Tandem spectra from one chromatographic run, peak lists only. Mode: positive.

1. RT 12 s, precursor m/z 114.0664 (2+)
<10%: 52.2727	58.2310	61.0673	69.0706	72.0452	74.9040	79.0551	79.3897	88.3568	95.9268	96.0812	104.0826	107.6309	129.4558 | 10-50%: 86.0719 | >50%: 114.0666

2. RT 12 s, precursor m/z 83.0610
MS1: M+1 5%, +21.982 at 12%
<10%: 70.7175 | 10-50%: 65.3622	73.6753 | >50%: 83.0611

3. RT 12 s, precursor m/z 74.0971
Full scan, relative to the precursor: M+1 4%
<10%: 56.0503	57.0455	57.0706 | >50%: 74.0971

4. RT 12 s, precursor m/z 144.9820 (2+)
<10%: 75.9490	103.9565	115.4049 | >50%: 62.9298	121.9665	144.9822

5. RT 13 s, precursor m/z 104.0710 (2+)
<10%: 51.2898	53.0098	61.6167	65.5572	69.8090	122.6917 | 10-50%: 58.0659	60.0814	69.0343	86.0610	104.0709 | >50%: 87.0447

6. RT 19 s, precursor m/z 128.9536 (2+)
<10%: 52.5276	62.5841	69.8741	81.6606	83.6305	84.0962	88.3590	111.0558 | 10-50%: 62.9826 | >50%: 128.9537

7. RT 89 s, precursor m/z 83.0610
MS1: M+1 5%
10-50%: 66.3223	71.1956	78.0259	80.0467 | >50%: 83.0609

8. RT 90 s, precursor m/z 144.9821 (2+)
<10%: 101.0268	136.0594	157.0807 | 10-50%: 144.9823 | >50%: 62.9298	121.9664

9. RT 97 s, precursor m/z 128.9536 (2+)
<10%: 92.1983	108.6399	111.4063 | 10-50%: 62.9825 | >50%: 128.9538

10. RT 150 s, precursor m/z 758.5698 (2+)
<10%: 60.0816	71.0737	104.1073 | 10-50%: 86.0971	98.9847	125.0001 | >50%: 184.0734	758.5700

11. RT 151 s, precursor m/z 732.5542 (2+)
<10%: 60.0816	71.0737	104.1074 | 10-50%: 86.0971	98.9847	125.0001 | >50%: 184.0733	732.5544

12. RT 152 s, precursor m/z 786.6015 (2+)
<10%: 60.0816	71.0737	104.1075	212.4262 | 10-50%: 86.0971	98.9847	125.0001 | >50%: 184.0734	786.6011

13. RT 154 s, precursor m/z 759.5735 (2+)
<10%: 60.0816	71.0738	87.1005	104.1076	217.0218 | 10-50%: 86.0971	98.9847	125.0001	185.0769 | >50%: 184.0735	759.5736

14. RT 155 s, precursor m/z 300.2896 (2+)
<10%: 55.0549	67.0549	71.0862	81.0704	84.0811	95.0860	99.0443	102.0918	123.1171	143.0936	202.1071	216.1234	282.2787	303.3050 | 10-50%: 57.0707	193.1385	283.2631 | >50%: 62.0608	300.2900

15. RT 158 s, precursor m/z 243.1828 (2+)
<10%: 55.0550	57.0706	58.0659	67.0550	79.0553	85.0653	99.0446	100.5297	145.0501	164.6094	173.1220	202.1076	214.6091	215.1512	279.2384	303.3099	324.2162	424.3061 | 10-50%: 62.0607	81.0705	84.0814	123.1170	214.5841	302.1969	345.2370 | >50%: 102.0919	193.1388	243.1831

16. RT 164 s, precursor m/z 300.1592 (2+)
<10%: 57.0707	65.0394	67.0549	70.0657	71.0862	81.0705	102.0916	107.0498	123.1169	152.0620	157.0651	165.0704	170.0734	193.1387	282.2795 | 10-50%: 91.0549	119.0495	212.0869	283.2640 | >50%: 62.0608	88.0764	213.0911	300.1602

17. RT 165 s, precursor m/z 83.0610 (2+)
10-50%: 60.7963	102.2533 | >50%: 55.0551	83.0608

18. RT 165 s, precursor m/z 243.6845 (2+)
<10%: 57.0708	82.0737	85.0656	85.0845	102.6126	103.0951	112.3066	124.1206	145.0485	173.1235	193.1395	199.5342	202.1081	215.6534	266.2936	345.2395	346.2444	425.3105 | 10-50%: 62.0608	81.0707	84.0814	123.1172	193.6403	214.5780	302.1971	303.1997 | >50%: 102.0918	243.6850

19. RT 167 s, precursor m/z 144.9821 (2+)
<10%: 52.5850	56.6678 | 10-50%: 144.9821 | >50%: 62.9299	121.9665

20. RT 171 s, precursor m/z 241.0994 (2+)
<10%: 57.0703	67.0549	68.0582	72.0450	117.0661	128.0621	129.0659	130.0736	131.0816	152.0155	152.0620	153.0688	154.0226	154.0732	155.0268	155.0812	166.0313	168.0111	171.1133	181.0596	192.0474 | 10-50%: 127.0126	128.0159	182.0627	209.0588	210.0575	223.0893 | >50%: 241.1000

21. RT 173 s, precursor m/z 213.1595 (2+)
<10%: 55.0550	70.0294	83.0862	114.0553	131.0818 | 10-50%: 70.0659 | >50%: 88.0763	213.1597

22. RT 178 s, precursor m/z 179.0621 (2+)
<10%: 67.0550	88.0223	89.0392	129.0699	144.0937 | 10-50%: 179.0624 | >50%: 125.0155

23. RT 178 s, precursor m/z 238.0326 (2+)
<10%: 67.0549	89.0392	115.0547	116.0625	128.0622	129.0701	130.0779	141.0104	151.0309	152.0263	153.0700	154.0778	163.0310	165.0104	189.0469 | 10-50%: 179.0622	207.0572	220.0888 | >50%: 125.0154

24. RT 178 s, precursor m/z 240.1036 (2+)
<10%: 67.0550	89.0392	115.0548	116.0625	126.0188	128.0623	129.0702	130.0782	143.0072	153.0281	153.0700	154.0231	154.0775	165.0280	167.0072	191.0437 | 10-50%: 181.0592 | >50%: 127.0125	209.0541	222.0857

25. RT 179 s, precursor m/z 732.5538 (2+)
<10%: 60.0815	71.0737	104.1073	214.7337 | 10-50%: 86.0971	98.9847	125.0001 | >50%: 184.0734	732.5542

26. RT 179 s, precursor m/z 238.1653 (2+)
<10%: 67.0550	89.0390	115.0545	116.0624	128.0622	129.0700	130.0779	141.0105	151.0309	152.0264	153.0702	154.0777	163.0309	165.0103	189.0469	211.4006 | 10-50%: 179.0622	207.0571 | >50%: 125.0154	220.0888

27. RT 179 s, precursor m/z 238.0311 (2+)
<10%: 67.0549	89.0393	115.0545	116.0623	128.0622	129.0699	130.0781	151.0311	152.0264	153.0699	154.0775	163.0309	165.0103	189.0466 | 10-50%: 179.0622 | >50%: 125.0154	207.0572	220.0888

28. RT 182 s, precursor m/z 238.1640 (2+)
<10%: 67.0549	89.0393	115.0548	116.0626	128.0623	129.0700	130.0779	151.0317	152.0264	153.0700	154.0777	163.0311	165.0101	189.0469	215.3392 | 10-50%: 179.0623 | >50%: 125.0155	207.0572	220.0889

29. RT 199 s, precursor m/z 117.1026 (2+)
<10%: 69.8118	79.9889	91.3926	91.5900 | 10-50%: 117.1026 | >50%: 72.0452	74.0972	100.0763

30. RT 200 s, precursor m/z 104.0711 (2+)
10-50%: 51.1884	58.0661	67.7457	79.8941	91.2691 | >50%: 57.0344	86.0606	104.0712

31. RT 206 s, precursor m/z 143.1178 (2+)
<10%: 50.0938	51.2892	78.2663	88.3567	115.4027	133.8434 | 10-50%: 55.0550	83.0861 | >50%: 61.0404	143.1180

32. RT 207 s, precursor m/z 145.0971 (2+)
<10%: 85.3927	99.8275	100.5279	123.9051	134.1382	145.0974 | 10-50%: 62.9299	70.0657	121.9663 | >50%: 88.0763

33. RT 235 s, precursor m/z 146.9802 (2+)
<10%: 55.2406	62.7022	80.7909	100.5289	116.1393	135.8145	143.8282 | 10-50%: 146.9808 | >50%: 64.9280	123.9646

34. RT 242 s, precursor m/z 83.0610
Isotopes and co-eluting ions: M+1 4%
10-50%: 51.8475	53.4078	56.0502 | >50%: 83.0610

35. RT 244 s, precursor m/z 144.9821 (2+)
<10%: 103.9562 | 10-50%: 144.9824 | >50%: 62.9298	121.9665

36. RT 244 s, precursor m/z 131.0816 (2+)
<10%: 68.0499	70.0295	114.0553	115.4047	131.0817 | 10-50%: 70.0660 | >50%: 88.0764

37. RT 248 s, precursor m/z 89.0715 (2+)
<10%: 89.0716 | >50%: 72.0452

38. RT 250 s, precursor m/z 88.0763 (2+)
<10%: 69.9413	78.2667	81.4120	108.4672 | 10-50%: 70.0658 | >50%: 88.0763

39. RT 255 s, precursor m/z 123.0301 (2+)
<10%: 53.0394	106.0292 | 10-50%: 78.0346	96.0450 | >50%: 80.0502

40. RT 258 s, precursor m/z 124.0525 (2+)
<10%: 54.0427	78.0347	79.0378	96.0449	107.0327 | 10-50%: 80.0501	97.0482 | >50%: 81.0534

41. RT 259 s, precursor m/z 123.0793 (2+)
<10%: 53.0393	106.0293 | 10-50%: 78.0346	96.0450 | >50%: 80.0502

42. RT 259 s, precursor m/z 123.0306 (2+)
<10%: 53.0394	106.0293 | 10-50%: 78.0346	96.0450 | >50%: 80.0502

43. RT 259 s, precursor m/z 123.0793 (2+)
<10%: 53.0394	106.0292 | 10-50%: 78.0346	96.0450 | >50%: 80.0502

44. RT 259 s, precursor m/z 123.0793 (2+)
<10%: 53.0394	106.0293 | 10-50%: 78.0346	96.0450 | >50%: 80.0502

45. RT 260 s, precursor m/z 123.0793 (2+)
<10%: 53.0394	106.0291 | 10-50%: 78.0345	96.0449 | >50%: 80.0502

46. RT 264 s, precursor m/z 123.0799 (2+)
<10%: 53.0393	106.0291 | 10-50%: 78.0345	96.0450 | >50%: 80.0502

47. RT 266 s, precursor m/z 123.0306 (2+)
<10%: 53.0395	106.0293 | 10-50%: 78.0346	96.0450 | >50%: 80.0502

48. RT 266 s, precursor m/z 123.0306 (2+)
<10%: 53.0394	106.0292 | 10-50%: 78.0346	96.0450 | >50%: 80.0502

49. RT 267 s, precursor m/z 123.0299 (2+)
<10%: 53.0394	106.0292 | 10-50%: 78.0345	96.0449 | >50%: 80.0502

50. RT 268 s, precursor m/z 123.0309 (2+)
<10%: 53.0394	106.0293 | 10-50%: 78.0346	96.0449 | >50%: 80.0501

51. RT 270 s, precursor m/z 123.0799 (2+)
<10%: 53.0393	106.0292 | 10-50%: 78.0346	96.0449 | >50%: 80.0502

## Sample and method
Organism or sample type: Mus musculus
Instrument: Thermo Q Exactive HF hybrid Orbitrap
This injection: strain: C57BL/6J; method: HILIC; SeQuant ZIC-pHILIC (150 x 2.1mm, 5um); time: postnatal day 10; extract: 80% methanol; treatment: streptozotocin 50 mg/kg/day i.p. P1-P9; health: hyperglycemia-associated retinopathy (phase I ROP model); material: Retina
Title: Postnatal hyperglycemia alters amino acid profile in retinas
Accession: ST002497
